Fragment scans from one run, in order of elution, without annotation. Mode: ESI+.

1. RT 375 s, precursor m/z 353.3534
m/z 97.1003/256 125.1319/207 131.0859/191 144.9894/218 161.0462/249 191.1266/195 199.1807/172 217.0336/195 225.1870/226 258.9901/222 267.0249/180 269.0854/222 301.0982/203 302.2551/199 311.0108/245 314.2978/195 322.2927/165 327.1760/180 331.3071/184 332.3062/337 351.3414/176 353.3548/999.

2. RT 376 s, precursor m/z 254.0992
m/z 87.0407/313 95.0832/380 107.0876/280 125.9851/240 149.1339/53 172.0975/999 173.0984/226 187.1183/353 193.9986/233 196.0004/466 196.8642/360 210.1561/213 211.1198/320 212.9901/193 214.9678/260 254.0996/866.

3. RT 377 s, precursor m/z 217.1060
m/z 93.0489/755 105.0380/383 133.9375/534 135.9863/453 143.0877/593 169.9877/593 197.0065/418 199.1303/534 203.1455/360 210.1100/569 213.0366/546 217.1056/999.

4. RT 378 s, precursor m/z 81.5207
m/z 79.0168/999 79.5911/258.

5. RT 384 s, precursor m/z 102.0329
m/z 79.0184/784 80.8676/50 88.0235/999 93.8826/53 97.0284/293 99.0075/146 99.0926/11.

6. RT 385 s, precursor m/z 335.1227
m/z 125.0288/148 165.0078/117 176.0668/128 186.0282/122 204.1798/216 219.9446/134 230.0870/100 247.0852/117 249.9562/117 250.9442/128 255.0108/105 275.1642/122 277.1333/125 282.9356/168 293.1492/159 312.0265/83 316.1490/179 317.2706/122 319.0225/102 320.2772/108 331.3082/94 335.1246/999.

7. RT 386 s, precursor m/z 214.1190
m/z 83.0906/983 105.0333/613 148.9364/290 163.0827/999 174.9974/580 179.0632/822 199.0869/790.

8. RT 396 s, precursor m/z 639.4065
m/z 90.9775/346 97.1021/263 185.1352/282 189.0402/314 201.9763/327 215.0839/307 221.1354/301 249.2159/269 260.9257/263 268.1366/544 329.0588/314 330.8392/263 337.1048/327 403.0124/320 425.2306/327 431.1136/307 500.1820/442 558.3499/359 621.1329/263 633.1619/340 637.3461/314 639.4103/999.

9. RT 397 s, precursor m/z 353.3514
m/z 77.0049/232 97.1040/227 109.1027/272 113.0796/204 117.0681/227 127.0941/195 131.0787/263 189.1304/204 199.1775/218 251.0806/236 265.2565/236 267.0405/241 290.2098/259 293.1707/254 294.2031/200 295.2885/300 313.3093/204 314.3463/218 332.3190/318 337.2965/223 351.3419/418 353.3499/999.

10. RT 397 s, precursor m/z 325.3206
m/z 126.1054/390 156.1733/283 181.1932/270 186.2242/214 200.2114/75 212.0824/107 217.0360/176 230.9059/132 237.2173/283 251.9855/207 257.2454/157 265.1432/333 265.2501/421 265.2857/232 268.1137/635 281.2737/189 300.9113/302 305.2551/276 306.2181/207 307.1860/214 323.2576/214 325.3225/999.

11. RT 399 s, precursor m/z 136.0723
m/z 124.0153/321 136.0711/999.

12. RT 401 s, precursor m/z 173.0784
m/z 102.0643/584 113.0826/184 113.9617/476 114.0890/492 131.0225/999 135.9240/307 154.9714/630 166.8096/77.

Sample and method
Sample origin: Pan troglodytes
Instrument: maXis
Preparation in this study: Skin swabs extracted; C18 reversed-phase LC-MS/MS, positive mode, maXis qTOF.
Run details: material: skin swab; method: C18 reversed-phase, positive mode, maXis
Study: Skin of the Hadza - C18-LC-MS/MS Positive Polarity
